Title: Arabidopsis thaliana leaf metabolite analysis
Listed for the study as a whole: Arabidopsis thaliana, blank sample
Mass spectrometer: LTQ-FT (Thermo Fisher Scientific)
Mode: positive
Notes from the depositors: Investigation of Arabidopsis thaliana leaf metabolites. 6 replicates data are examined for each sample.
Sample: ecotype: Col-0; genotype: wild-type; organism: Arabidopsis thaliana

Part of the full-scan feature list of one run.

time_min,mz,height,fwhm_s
14.68,235.181,1.2e5,6
14.94,235.180,1.2e5,14
15.11,235.181,1.3e5,24
15.13,309.998,6.9e4,11
15.48,235.181,1.5e5,9
15.48,376.039,7.8e4,6
15.57,309.998,6.9e4,17
15.60,235.181,9.9e4,4
15.71,371.127,7.6e4,8
15.86,235.181,1.2e5,23
15.88,308.001,5.1e4,5
15.94,235.181,1.1e5,4
16.13,378.035,6.8e4,38
16.13,309.998,6.5e4,19
16.31,235.181,1.3e5,20
16.31,308.001,6.5e4,10
16.51,308.001,4.7e4,10
16.53,309.999,4.6e4,4
16.59,235.181,1.3e5,12
16.69,235.181,1.4e5,10
16.69,610.284,5.1e4,6
16.70,308.001,6.4e4,9
16.79,376.039,5.7e4,5
16.86,235.181,1.3e5,12
16.87,309.998,6.6e4,11
16.89,235.181,1.2e5,4
16.98,235.180,1.2e5,9
17.15,235.181,1.4e5,12
17.15,309.998,6.7e4,15
17.24,235.181,1.3e5,5
17.27,235.180,1.4e5,8
17.43,235.181,1.5e5,14
17.43,309.998,7.3e4,16
17.44,376.039,6.4e4,7
17.46,415.117,4.3e4,14
17.60,308.001,5.8e4,9
17.61,309.998,6.6e4,10
17.61,811.418,5.3e4,6
17.72,309.999,4.6e4,7
17.80,235.181,1.5e5,12
17.83,668.141,4.4e4,13
17.87,667.940,5.2e4,12
17.89,235.180,1.3e5,10
18.07,235.181,1.3e5,13
18.19,235.181,1.2e5,4
18.24,235.181,1.2e5,6
18.33,235.180,1.6e5,6
18.35,376.038,8.9e4,44
18.35,309.998,6.8e4,10
18.38,309.999,4.5e4,8
18.39,400.146,5.9e4,8
18.43,235.181,1.5e5,11
18.44,309.998,7.0e4,10
18.61,309.998,6.4e4,9
18.63,235.181,1.4e5,15
18.83,235.181,1.1e5,5
18.84,376.039,5.3e4,4
18.90,309.998,7.1e4,17
19.09,308.001,7.0e4,11
19.16,596.301,5.8e4,17
19.16,715.360,4.7e4,15
19.18,309.998,6.3e4,12
19.19,596.468,4.5e4,17
19.27,309.998,6.6e4,6
19.30,308.002,4.5e4,6
19.36,810.916,1.0e5,6
19.55,235.181,1.5e5,48
19.67,342.176,4.5e4,7
19.73,235.181,1.4e5,12
19.73,309.999,5.9e4,4
19.82,309.998,7.3e4,8
19.92,235.181,1.5e5,12
19.92,309.998,6.7e4,9
20.19,309.998,6.7e4,13
20.27,309.998,4.9e4,10
20.30,308.001,7.2e4,11
20.30,309.998,7.1e4,4
20.47,378.035,8.5e4,16
20.56,235.181,1.6e5,32
20.58,309.998,5.4e4,7
20.59,235.181,1.1e5,4
20.65,309.998,6.8e4,11
20.76,378.036,5.3e4,6
20.91,376.039,8.0e4,6
20.93,235.181,1.7e5,29
20.93,309.998,6.4e4,10
21.02,810.414,1.4e5,22
21.20,376.038,1.0e5,17
21.20,309.998,6.9e4,11
21.48,235.181,1.5e5,16
21.57,235.181,1.4e5,7
21.62,378.036,4.7e4,6
21.66,235.181,1.5e5,12
21.76,309.998,6.9e4,35
21.77,235.181,1.2e5,5
21.77,308.001,5.3e4,5
21.86,1101.696,1.7e5,244
21.86,1102.392,7.6e4,11
21.88,1025.177,9.8e4,10
21.89,414.161,5.7e5,11
